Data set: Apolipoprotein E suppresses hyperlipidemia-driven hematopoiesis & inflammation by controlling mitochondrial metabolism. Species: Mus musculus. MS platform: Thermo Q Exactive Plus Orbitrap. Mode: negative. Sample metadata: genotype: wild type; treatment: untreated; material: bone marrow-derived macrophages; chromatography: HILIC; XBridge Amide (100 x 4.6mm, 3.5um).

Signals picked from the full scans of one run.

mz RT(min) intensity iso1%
338.9696 8.68 4.9e5 -
288.8824 8.68 4.6e5 -
290.8797 8.68 2.9e5 -
69.0095 8.68 1.9e5 -
462.9567 8.71 9.4e5 -
303.9880 8.71 7.1e5 -
132.9677 8.71 5.4e5 -
174.0305 8.71 4.7e5 -
240.9925 8.71 4.0e5 -
119.9471 8.71 3.8e5 -
116.8403 8.71 3.2e5 -
116.9260 8.71 2.4e5 -
255.2333 8.74 1.2e6 15
209.0046 8.74 1.2e6 -
174.9313 8.74 1.1e6 -
141.0639 8.74 1.1e6 -
253.0310 8.74 1.1e6 -
283.2645 8.74 1.0e6 21
148.9801 8.74 8.2e5 -
176.9284 8.74 7.8e5 -
263.9693 8.74 7.0e5 -
150.8866 8.74 6.6e5 -
152.8837 8.74 6.5e5 -
143.9917 8.74 6.0e5 -
102.9568 8.74 5.8e5 -
316.8903 8.74 5.4e5 -
141.0343 8.74 4.7e5 -
266.9634 8.74 3.9e5 -
169.0120 8.74 3.4e5 -
260.9283 8.74 3.0e5 -
104.9539 8.74 2.9e5 -
280.0780 8.74 2.9e5 -
283.0291 8.74 2.1e5 -
239.9253 8.74 1.7e5 -
584.9482 8.77 1.1e6 -
345.9729 8.77 1.0e6 -
504.9410 8.77 9.9e5 -
335.0342 8.77 9.0e5 -
427.9761 8.77 8.1e5 -
116.9683 8.77 7.7e5 -
586.9456 8.77 7.3e5 -
666.9523 8.77 6.3e5 -
417.0374 8.77 5.6e5 -
314.8932 8.77 5.1e5 -
396.8967 8.77 5.0e5 -
499.0400 8.77 5.0e5 -
126.0118 8.77 4.0e5 -
347.9697 8.77 4.0e5 -
342.9322 8.77 3.6e5 -
429.9730 8.77 3.6e5 -
117.1042 8.77 3.4e5 -
116.9674 8.77 2.8e5 -
348.9669 8.77 2.7e5 -
424.9349 8.77 2.7e5 -
116.9782 8.77 2.6e5 -
117.0065 8.77 2.4e5 -
299.0062 8.77 2.1e5 -
120.9739 8.77 1.8e5 -
855.0086 8.79 7.2e5 -
509.9787 8.79 5.8e5 -
453.0238 8.79 5.5e5 -
212.0907 8.79 4.8e5 -
591.9830 8.79 4.7e5 -
748.9596 8.79 3.7e5 -
662.0170 8.79 3.7e5 62
304.8783 8.79 2.7e5 -
123.9699 8.79 1.9e5 -
157.1235 8.79 1.9e5 -
209.0671 8.79 1.6e5 -
435.0112 8.79 1.4e5 -
140.9541 8.82 1.2e6 -
703.0208 8.82 8.3e5 43
619.0233 8.82 3.8e5 -
745.0217 8.82 3.6e5 -
701.0281 8.82 3.1e5 -
123.8631 8.82 2.7e5 -
857.0062 8.82 2.4e5 -
67.6684 8.82 2.0e5 -
463.0121 8.82 1.4e5 -
170.0076 8.82 1.4e5 -
826.0254 8.85 6.7e5 67
79.9574 8.85 4.6e5 -
82.0034 8.85 4.4e5 -
146.0459 8.85 4.4e5 -
125.0047 8.85 3.2e5 -
867.5306 8.85 2.5e5 -
780.0387 8.88 1.2e6 25
620.0579 8.88 9.6e5 -
125.0069 8.88 6.8e5 -
862.0427 8.88 4.3e5 -
187.9913 8.88 3.5e5 -
124.1512 8.88 3.0e5 -
581.0449 8.88 2.5e5 -
703.5229 8.88 2.5e5 -
228.0494 8.88 1.8e5 -
241.0932 8.90 1.2e6 -
275.0323 8.90 9.0e5 -
744.0212 8.90 7.8e5 -
867.0294 8.90 7.1e5 -
140.9966 8.90 7.0e5 -
702.0615 8.90 6.8e5 -
537.0167 8.90 6.7e5 -
310.1145 8.90 5.7e5 -
306.0868 8.90 5.5e5 -
323.0968 8.90 4.5e5 -
829.5446 8.90 4.2e5 -
786.0263 8.90 3.6e5 -
350.0010 8.90 3.4e5 -
140.2401 8.90 3.3e5 -
140.9927 8.90 2.9e5 -
432.0042 8.90 2.9e5 -
180.0881 8.90 2.6e5 -
881.0574 8.90 2.6e5 -
694.0002 8.90 2.2e5 -
124.0449 8.90 2.1e5 -
141.0360 8.93 1.1e6 -
217.0488 8.93 1.0e6 -
308.0992 8.93 8.2e5 -
141.0311 8.93 5.3e5 -
826.5268 8.93 4.3e5 104
387.2346 8.93 2.5e5 -
304.0713 8.96 4.6e5 -
219.0459 8.96 3.9e5 -
305.0002 8.96 3.7e5 -
201.1136 8.96 3.2e5 -
304.9595 8.96 1.8e5 -
455.0145 8.99 9.3e5 -
785.0249 8.99 7.1e5 54
636.0473 9.01 3.9e5 -
868.0285 9.01 2.8e5 -
141.0071 9.04 1.1e6 -
304.8768 9.04 3.5e5 -
343.0631 9.04 3.2e5 -
305.1637 9.04 2.9e5 -
222.9288 9.04 2.9e5 -
162.0494 9.07 4.8e5 -
305.0521 9.07 3.0e5 -
281.2489 9.07 1.7e5 -
223.3671 9.10 7.7e5 -
305.5784 9.10 7.4e5 -
222.9302 9.10 3.7e5 -
744.5229 9.10 3.4e5 -
470.0883 9.10 2.8e5 -
158.9105 9.10 2.6e5 -
95.0139 9.10 2.1e5 -
621.0172 9.10 2.1e5 -
179.3059 9.10 2.0e5 -
261.0594 9.12 1.1e6 -
85.0299 9.12 6.5e5 -
222.6770 9.12 4.4e5 -
304.4745 9.12 3.6e5 -
238.0933 9.12 3.5e5 -
125.0248 9.12 3.2e5 -
386.8232 9.12 2.5e5 -
386.2416 9.12 2.4e5 -
149.0455 9.15 1.2e6 -
674.0427 9.15 1.2e6 -
131.0351 9.15 1.1e6 -
359.1201 9.15 5.8e5 -
221.0671 9.15 4.6e5 -
223.1420 9.15 3.2e5 -
107.0350 9.15 2.3e5 -
61.3389 9.15 2.0e5 -
141.0000 9.18 9.4e5 -
201.0383 9.18 5.5e5 -
386.7451 9.18 2.3e5 -
469.3086 9.18 2.1e5 -
715.5452 9.20 9.9e5 -
82.0035 9.20 5.6e5 -
153.0173 9.20 3.9e5 -
633.0927 9.20 2.4e5 -
140.9857 9.20 2.0e5 -
111.0201 9.20 1.2e5 -
141.0048 9.23 8.6e5 -
799.0529 9.23 6.0e5 -
469.0580 9.23 4.6e5 -
223.1118 9.23 3.4e5 -
305.1700 9.23 3.2e5 -
511.0178 9.23 2.3e5 -
97.6748 9.23 1.0e5 -
140.9971 9.26 1.2e6 -
305.0382 9.26 1.0e6 -
157.1235 9.26 2.8e5 -
226.0281 9.26 2.5e5 -
135.0202 9.26 2.2e5 -
469.4056 9.26 1.8e5 -
92.0347 9.26 1.7e5 -
387.0532 9.29 1.0e6 -
387.3037 9.29 2.2e5 -
141.0361 9.31 1.2e6 -
879.5544 9.31 1.0e6 101
757.0499 9.31 5.7e5 -
390.0348 9.31 5.0e5 -
223.0578 9.31 2.3e5 -
675.0451 9.31 2.1e5 -
70.4516 9.31 2.1e5 -
88.5625 9.31 1.8e5 -
187.0980 9.34 1.1e6 -
674.5441 9.34 5.5e5 -
469.0027 9.34 5.3e5 -
209.0796 9.34 4.6e5 -
304.8294 9.34 3.5e5 -
141.0475 9.34 1.9e5 -
387.0607 9.37 4.1e5 -
70.3391 9.39 8.7e5 -
79.4522 9.39 8.3e5 -
467.9685 9.39 3.2e5 -
117.2598 9.39 3.1e5 -
386.8173 9.39 2.9e5 -
94.9907 9.39 1.9e5 -
468.6589 9.39 1.9e5 -
468.7516 9.39 1.6e5 -
62.1870 9.39 1.3e5 -
137.7606 9.39 1.2e5 -
387.0473 9.42 9.2e5 -
839.0547 9.42 5.7e5 -
96.7585 9.42 4.4e5 -
304.8252 9.42 3.2e5 -
232.9793 9.42 2.3e5 -
718.0509 9.42 2.2e5 -
75.0090 9.42 2.1e5 -
171.1029 9.45 2.6e5 -
88.5639 9.45 2.1e5 -
197.0489 9.45 1.9e5 -
445.1876 9.45 1.7e5 -
76.2577 9.48 5.2e5 -
550.9883 9.48 5.2e5 -
79.4508 9.48 4.2e5 -
469.3049 9.48 2.0e5 -
141.0383 9.50 8.4e5 -
387.0062 9.50 7.9e5 -
140.2408 9.50 4.4e5 -
305.1680 9.50 4.1e5 -
141.7996 9.50 4.0e5 -
223.1090 9.50 3.5e5 -
305.2173 9.50 3.0e5 -
387.2327 9.50 2.8e5 -
141.0427 9.50 2.5e5 -
140.6739 9.53 5.3e5 -
167.0212 9.56 6.0e5 -
387.3086 9.56 2.4e5 -
775.0020 9.56 1.7e5 -
245.0432 9.58 6.2e5 -
211.0827 9.58 3.8e5 -
805.0355 9.58 3.0e5 -
305.0523 9.58 2.6e5 -
704.0215 9.58 2.5e5 -
550.9760 9.58 1.7e5 -
91.0304 9.58 1.6e5 -
223.0054 9.61 4.8e5 -
846.0398 9.61 2.5e5 -
223.7088 9.64 1.6e5 -
79.5637 9.67 1.0e5 -
173.0823 9.69 9.0e5 -
108.0126 9.69 8.6e5 -
140.6708 9.69 6.7e5 -
156.0014 9.69 1.7e5 -
65.0145 9.72 8.9e5 -
354.0226 9.72 8.2e5 -
436.0259 9.72 5.9e5 -
272.0188 9.72 4.8e5 -
518.0284 9.72 4.2e5 -
117.0194 9.72 1.2e5 -
141.3665 9.75 4.6e5 -
600.0321 9.75 4.4e5 -
764.0380 9.75 3.3e5 -
650.0163 9.75 2.8e5 -
447.9858 9.77 1.6e5 -
744.0694 9.80 1.1e6 -
368.0644 9.80 1.0e6 -
308.0427 9.80 9.8e5 -
218.0108 9.80 7.1e5 -
386.9934 9.80 4.3e5 -
811.5612 9.80 3.3e5 -
140.9857 9.80 3.3e5 -
305.1644 9.80 3.3e5 -
450.0677 9.80 2.5e5 -
256.2369 9.80 1.9e5 -
82.0035 9.83 5.3e5 -
568.0124 9.83 3.5e5 -
826.0739 9.83 3.5e5 -
141.0533 9.83 3.2e5 -
390.0462 9.83 2.1e5 -
68.0143 9.83 1.3e5 -
130.0623 9.86 5.8e5 -
458.0757 9.86 5.0e5 -
704.0888 9.86 2.6e5 -
386.8239 9.86 2.5e5 -
61.9883 9.86 2.2e5 -
651.0144 9.86 1.5e5 -
649.0127 9.88 1.2e6 -
376.0724 9.88 6.7e5 -
294.0687 9.88 4.9e5 -
223.1114 9.88 4.1e5 -
540.0781 9.88 4.0e5 -
813.0218 9.88 3.3e5 -
229.0809 9.88 3.1e5 -
135.0202 9.88 3.1e5 -
622.0851 9.88 2.8e5 -
322.0010 9.88 2.8e5 -
157.1235 9.88 2.3e5 -
528.0667 9.91 1.2e6 -
610.0729 9.91 7.9e5 -
238.9943 9.91 7.3e5 -
692.0774 9.91 6.1e5 -
141.7998 9.91 4.1e5 -
731.0171 9.94 8.1e5 32
259.0914 9.94 6.1e5 -
774.0822 9.94 4.7e5 -
636.0467 9.94 2.4e5 -
691.1918 9.94 1.8e5 -
70.4512 9.94 1.1e5 -
140.9966 9.96 1.2e6 -
165.0407 9.96 3.3e5 -
141.0354 9.99 1.2e6 -
223.1410 9.99 3.1e5 -
529.0698 9.99 2.9e5 -
404.9994 9.99 2.0e5 -
304.8824 10.02 3.5e5 -
745.0209 10.02 3.1e5 -
131.0907 10.02 2.5e5 -
88.5640 10.02 2.0e5 -
468.7566 10.02 1.8e5 -
387.0063 10.05 7.2e5 -
159.0668 10.05 6.5e5 -
181.0486 10.05 3.3e5 -
486.0074 10.05 3.0e5 -
141.0534 10.05 3.0e5 -
129.0562 10.05 2.5e5 -
222.9804 10.05 1.5e5 -
223.0112 10.07 1.1e6 -
222.6766 10.07 4.5e5 -
304.4741 10.07 4.0e5 -
223.1434 10.07 3.6e5 -
386.2414 10.07 2.6e5 -
304.8311 10.07 2.6e5 -
867.5295 10.07 2.3e5 -
768.0274 10.07 2.2e5 -
256.2369 10.07 1.8e5 -
180.0382 10.07 1.7e5 -
217.0125 10.07 1.4e5 -
552.3804 10.07 1.3e5 -
92.0257 10.07 1.1e5 -
141.3625 10.10 7.6e5 -
131.0351 10.10 5.9e5 -
141.0292 10.13 8.5e5 -
826.5245 10.13 3.4e5 67
68.0143 10.13 1.5e5 -
387.0473 10.15 8.1e5 -
636.1153 10.15 2.8e5 -
266.0786 10.15 2.5e5 -
387.2302 10.15 2.4e5 -
692.0038 10.15 1.5e5 -
509.0220 10.15 1.5e5 -
70.4515 10.15 1.3e5 -
390.1027 10.18 9.6e5 -
140.6726 10.18 6.9e5 -
220.0830 10.18 5.2e5 -
472.1056 10.18 4.8e5 -
554.1104 10.18 4.7e5 -
129.0196 10.18 4.7e5 -
222.9288 10.18 3.8e5 -
222.8973 10.18 3.4e5 -
304.8774 10.18 3.2e5 -
155.0326 10.18 2.7e5 -
386.8186 10.18 2.5e5 -
158.9891 10.18 2.0e5 -
686.0240 10.18 1.9e5 -
103.0401 10.18 1.1e5 -
141.0363 10.21 1.1e6 -
223.0055 10.21 5.1e5 -
305.0000 10.21 4.6e5 -
140.9808 10.21 3.9e5 -
246.0420 10.21 3.5e5 -
304.8255 10.21 3.1e5 -
744.5219 10.21 2.6e5 -
222.3355 10.21 1.7e5 -
62.1870 10.21 9.5e4 -
141.8017 10.24 3.0e5 -
140.2390 10.24 2.5e5 -
574.9959 10.24 2.3e5 -
140.9864 10.24 2.0e5 -
648.0502 10.26 5.9e5 -
580.0610 10.26 3.8e5 -
305.1650 10.26 3.6e5 -
74.0250 10.29 1.2e6 -
320.0348 10.29 1.0e6 -
402.0379 10.29 9.2e5 -
223.0294 10.29 8.6e5 -
566.0451 10.29 6.9e5 -
223.1100 10.29 3.5e5 -
730.0535 10.29 3.3e5 -
282.0656 10.29 2.7e5 -
158.9108 10.29 1.7e5 -
484.0412 10.32 8.6e5 -
238.0310 10.32 8.0e5 -
111.0201 10.32 2.1e5 -
134.0477 10.32 2.1e5 -
82.0035 10.35 6.4e5 -
401.1312 10.35 4.4e5 -
